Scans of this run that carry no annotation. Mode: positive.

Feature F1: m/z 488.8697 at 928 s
226.9496  100; 216.9194  77; 225.0512  46; 352.9042  28; 350.9915  19; 218.9230  13; 226.9750  13; 381.7958  13; 284.9853  12; 266.9812  11; 288.9165  10; 296.8107  10; 396.1105  10; 198.9574  10; 198.9673  10; 268.8027  10; 227.0445  9; 267.0062  9; 420.8779  9; 284.8986  9; 362.9990  8; 199.1660  8

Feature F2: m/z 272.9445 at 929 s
225.0600  100; 226.0528  52; 226.0665  48; 227.0514  47; 218.9117  28; 219.1496  26; 195.1060  25; 205.0702  25; 203.0017  24; 209.1103  24; 222.0735  24; 201.1281  23; 195.1380  21; 227.1068  21; 237.1868  21; 256.2655  21; 271.1419  21; 239.1452  20; 219.0544  19; 204.9584  17; 228.1461  17; 230.1598  17

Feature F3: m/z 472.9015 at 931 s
200.9529  100; 226.9491  31; 200.9686  14; 336.9247  14; 254.8913  10; 288.9250  9; 361.0185  9; 226.8913  8; 293.0434  8; 311.0378  8; 300.8752  7; 413.2681  7; 414.2674  7; 313.9402  7; 294.9186  6; 348.0713  6; 407.1478  6; 328.8271  5; 344.9936  5; 247.0331  5; 252.9898  5; 255.2495  5

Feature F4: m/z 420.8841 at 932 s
226.9522  100; 216.9243  82; 218.9250  19; 419.2469  16; 198.9584  14; 239.1476  13; 225.0505  13; 288.9194  12; 226.9799  10; 393.3028  9; 261.1010  9; 284.9968  9; 272.9700  9; 222.9870  8; 217.0223  8; 365.1371  8; 378.9729  8; 226.0560  8; 195.1338  8; 218.8777  8; 230.8617  8; 225.1914  7

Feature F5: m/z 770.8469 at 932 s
226.9529  100; 225.0498  14; 430.9122  14; 498.9061  11; 362.9249  11; 226.9824  8; 634.8685  8; 566.8918  7; 361.0299  5; 216.9201  4; 294.9332  4; 702.8715  4; 566.9138  3; 265.0478  3; 402.9373  3; 508.8867  3; 634.8219  3; 437.1841  3; 554.8830  3; 568.8205  3; 293.0393  2; 302.8889  2

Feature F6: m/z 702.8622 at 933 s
226.9521  100; 430.9118  64; 362.9268  29; 566.8853  21; 361.0260  13; 498.9038  13; 294.9385  10; 431.9133  10; 225.0544  8; 198.9597  6; 200.9503  6; 430.9540  5; 634.8705  5; 496.9948  5; 265.0436  4; 216.9688  4; 245.1223  4; 450.9955  4; 361.0481  4; 216.9231  3; 511.0506  3; 366.9785  3

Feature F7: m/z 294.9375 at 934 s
226.9507  100; 225.0532  90; 221.1220  47; 203.0741  43; 293.1168  32; 221.0834  31; 226.0509  30; 264.2742  21; 264.1697  19; 246.1173  17; 226.9845  16; 227.9611  16; 247.0451  16; 209.1635  15; 279.2732  15; 293.2898  15; 225.0812  14; 264.3091  14; 204.0718  13; 204.8839  13; 227.0560  13; 293.2190  12

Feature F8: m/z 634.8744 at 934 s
226.9512  100; 362.9261  54; 430.9152  45; 225.0536  37; 227.9517  12; 498.9062  10; 498.8903  8; 226.0613  6; 361.0275  6; 294.9354  6; 225.0828  5; 430.9460  5; 565.0052  5; 226.9790  4; 200.9499  4; 362.0255  4; 471.7891  4; 430.9892  4; 250.8933  4; 304.9705  4; 352.8961  4; 496.9947  4

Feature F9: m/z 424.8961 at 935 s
245.1183  100; 203.0720  14; 246.1219  13; 288.9248  10; 239.1517  8; 247.1158  8; 220.9348  8; 245.1545  7; 218.9208  3; 226.9523  3; 240.1540  3; 225.0544  2

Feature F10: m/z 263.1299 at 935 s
203.0734  100; 203.0828  86; 231.0334  44; 195.0675  24; 201.0239  21; 216.1369  21; 202.0235  18; 207.0941  18; 222.0781  18; 222.2127  18; 213.0267  16; 233.0275  16; 245.1216  15; 236.1976  13; 201.7669  8; 238.0977  8; 201.2041  7; 215.9344  7

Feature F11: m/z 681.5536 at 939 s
226.9519  100; 681.5636  67; 303.2350  29; 225.0549  20; 663.4509  19; 200.9557  14; 361.0255  13; 466.8180  12; 664.4530  12; 367.0683  11; 380.3357  11; 198.9543  10; 362.9267  10; 615.2053  10; 439.1986  10; 379.3350  9; 216.9263  8; 663.4240  8; 430.9070  8; 452.8378  8; 294.9332  8; 304.2371  8

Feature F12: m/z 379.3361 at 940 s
203.0679  100; 337.9828  72; 195.1228  56; 377.2929  45; 333.0460  43; 252.9630  40; 250.0831  40; 204.0814  39; 208.8834  34; 252.9449  34; 323.0984  33; 236.8768  30; 203.0816  28; 241.1569  27; 361.3181  26; 267.9300  25; 324.0891  25; 243.9510  23; 261.9104  23; 336.9208  23; 215.9457  22; 294.9937  22
